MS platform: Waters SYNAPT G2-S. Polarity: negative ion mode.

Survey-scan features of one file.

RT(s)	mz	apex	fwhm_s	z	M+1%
116	274.038	6.3e3	4	-	-
116	272.059	5.7e3	10	1	14
116	415.088	4.3e3	4	-	-
116	145.050	2.5e3	5	-	-
117	230.996	1.0e6	4	-	-
117	151.039	5.7e4	4	1	6
117	232.994	3.3e4	3	1	7
117	484.982	5.1e3	3	-	-
117	202.017	4.0e3	3	-	-
117	187.007	3.9e3	6	-	-
117	107.049	3.7e3	3	-	-
117	284.125	3.1e3	5	-	-
118	302.033	1.0e5	4	1	10
118	181.050	2.2e4	3	-	-
118	258.991	2.1e4	4	-	-
118	238.075	6.7e3	3	-	-
118	345.039	5.4e3	4	-	-
118	163.039	4.7e3	4	-	-
118	179.034	3.2e3	4	-	-
118	135.044	2.5e3	4	-	-
118	270.007	2.5e3	4	-	-
119	286.002	5.9e4	4	1	10
119	329.030	3.1e4	3	1	10
119	355.067	4.7e3	10	1	22
119	399.093	4.7e3	3	-	-
119	593.151	4.6e3	3	-	-
119	162.055	4.2e3	4	-	-
119	206.045	2.8e3	4	-	-
119	419.192	2.6e3	5	-	-
119	203.996	2.5e3	3	-	-
119	382.056	2.4e3	5	1	31
120	204.981	3.5e5	5	1	5
120	125.024	2.8e4	5	1	6
120	372.093	1.8e4	5	-	-
120	324.072	1.6e4	6	1	15
120	299.076	1.3e4	4	-	-
120	414.140	8.6e3	5	-	-
120	306.101	3.7e3	6	-	-
120	123.008	3.4e3	5	-	-
120	475.108	3.4e3	5	-	-
120	175.096	3.1e3	8	-	-
120	335.134	2.5e3	10	-	-
121	216.981	1.0e5	5	1	6
121	144.045	3.6e4	4	1	7
121	433.114	2.9e4	4	-	-
121	279.101	1.3e4	5	-	-
121	137.024	1.1e4	6	1	9
121	188.035	1.1e4	4	-	-
121	303.017	5.7e3	5	-	-
121	301.056	4.8e3	5	-	-
121	223.061	4.8e3	5	-	-
123	222.077	1.0e5	4	1	9
123	285.061	2.2e4	4	-	-
123	156.066	7.0e3	6	-	-
123	227.997	3.7e3	7	-	-
124	188.986	9.1e5	5	1	5
124	109.029	1.0e5	5	1	5
124	176.002	9.5e3	3	-	-
124	365.145	6.1e3	3	-	-
124	187.007	4.3e3	5	-	-
124	278.106	3.0e3	5	-	-
124	350.127	2.9e3	8	1	34
124	457.183	2.8e3	5	-	-
125	336.072	3.0e5	4	1	12
125	160.040	5.3e4	4	1	7
125	247.028	3.3e4	4	1	9
125	175.024	2.9e4	4	1	6
125	113.024	1.8e4	4	1	5
125	350.129	5.8e3	5	1	17
125	356.098	3.3e3	5	-	-
126	272.060	1.4e4	3	-	-
126	293.123	9.1e3	4	1	11
126	212.002	7.2e3	3	-	-
126	292.086	4.3e3	4	-	-
126	333.028	4.0e3	7	-	-
126	609.148	3.8e3	5	-	-
126	167.071	3.7e3	4	-	-
127	242.997	1.0e5	4	1	8
127	158.082	6.8e4	4	1	6
127	261.007	5.6e4	4	1	8
127	163.040	2.7e4	5	1	10
127	341.088	1.7e4	4	1	17
127	206.046	1.5e4	3	-	-
127	162.056	1.1e4	4	-	-
127	233.012	5.5e3	4	-	-
127	327.108	3.9e3	3	-	-
127	181.050	2.7e3	4	-	-
127	621.111	2.7e3	10	-	-
127	383.098	2.5e3	4	-	-
127	293.016	2.5e3	7	-	-
128	245.012	1.0e6	4	1	7
128	175.061	8.3e4	3	-	-
128	273.007	7.9e4	5	1	10
128	275.023	7.2e4	4	1	8
128	165.055	2.6e4	4	1	10
128	193.050	1.8e4	5	1	9
128	115.039	1.1e4	4	-	-
128	151.040	1.0e4	8	1	9
128	513.014	6.8e3	4	-	-
128	491.033	5.0e3	3	-	-
128	324.969	4.0e3	4	-	-
128	157.050	2.7e3	4	-	-
129	204.981	1.1e5	4	1	6
129	125.024	1.0e4	5	-	-
129	313.086	8.3e3	3	-	-
129	153.019	7.4e3	5	-	-
129	231.999	7.1e3	8	-	-
129	455.069	5.6e3	4	-	-
129	291.018	3.4e3	4	-	-
129	433.115	2.4e3	5	1	20
130	443.167	5.7e4	4	-	-
130	220.061	2.4e4	3	1	11
130	258.992	1.9e4	6	1	11
130	294.101	1.1e4	6	-	-
130	281.114	9.9e3	5	-	-
130	689.188	8.3e3	4	-	-
130	286.002	6.1e3	8	1	12
130	319.139	6.0e3	5	1	16
130	176.017	5.1e3	4	1	15
130	100.003	5.0e3	3	-	-
130	457.183	4.8e3	4	1	17
130	179.035	4.5e3	6	1	11
130	255.088	3.9e3	3	-	-
130	241.119	3.4e3	5	-	-
130	405.213	3.4e3	3	1	21
130	675.172	3.1e3	4	-	-
130	633.159	2.9e3	7	1	20
131	387.166	5.9e4	5	1	16
131	252.088	2.6e4	5	1	13
131	375.131	7.1e3	3	-	-
131	269.045	2.6e3	5	-	-
132	172.991	1.2e5	5	1	5
132	305.070	3.4e4	5	1	12
132	308.099	2.7e4	4	1	11
132	158.082	2.1e4	4	-	-
132	239.997	1.3e4	15	1	10
132	160.040	7.6e3	16	-	-
132	403.197	7.3e3	5	-	-
132	261.088	7.1e3	5	-	-
132	230.103	4.2e3	5	-	-
132	188.093	3.3e3	4	-	-
132	463.089	3.2e3	5	-	-
132	222.077	2.7e3	5	-	-
134	203.002	4.4e3	6	-	-
134	231.993	2.4e3	8	-	-
135	245.013	3.7e6	14	1	8
135	165.055	9.8e4	13	1	7
135	513.015	2.7e4	37	-	-
135	121.065	1.9e4	11	1	9
135	1034.154	5.1e3	4	-	-
135	508.060	4.1e3	20	1	25
135	647.178	3.5e3	6	-	-
135	274.003	3.3e3	11	-	-
136	215.002	8.9e4	4	1	6
136	491.033	1.1e4	20	1	17
136	135.045	1.1e4	9	1	9
136	324.970	9.4e3	27	1	12
136	431.193	3.6e3	6	-	-
137	269.114	6.4e3	7	-	-
137	515.014	3.5e3	34	-	-
138	429.083	1.6e5	3	1	17
138	675.104	7.7e4	3	1	28
138	178.051	5.9e4	4	1	8
138	253.051	4.0e4	3	1	13
138	404.193	3.3e4	3	-	-
138	175.025	1.2e4	4	1	5
138	650.214	1.1e4	3	-	-
138	113.024	6.6e3	4	-	-
138	245.554	5.1e3	4	-	-
138	245.283	4.6e3	7	-	-
138	319.140	3.4e3	5	-	-
138	245.507	2.6e3	6	-	-
138	245.487	2.5e3	11	-	-
139	222.079	3.6e3	4	-	-
140	295.130	2.4e4	3	1	14
140	401.182	7.7e3	4	1	17
140	459.094	6.8e3	3	-	-
140	705.114	3.6e3	3	-	-
141	332.081	6.0e3	4	-	-
141	287.023	5.0e3	4	1	15
142	741.141	8.6e4	5	1	26
142	348.087	3.5e4	5	1	12
142	708.130	6.5e3	5	-	-
145	212.002	9.1e4	30	1	7
145	404.194	7.1e4	4	1	15
145	650.215	3.0e4	4	-	-
145	403.198	2.8e3	5	-	-
146	216.981	7.7e3	13	1	11
146	129.056	3.9e3	5	-	-
148	250.072	3.3e3	4	-	-
148	213.999	3.3e3	32	-	-
150	299.078	4.3e3	4	1	8
150	243.124	4.3e3	4	-	-
151	431.100	1.8e4	5	1	24
151	190.051	8.8e3	3	-	-
151	146.061	8.2e3	3	-	-
151	677.121	7.3e3	3	1	31
152	172.098	8.5e3	5	-	-
152	130.087	4.0e3	7	-	-
152	229.145	3.4e3	4	-	-
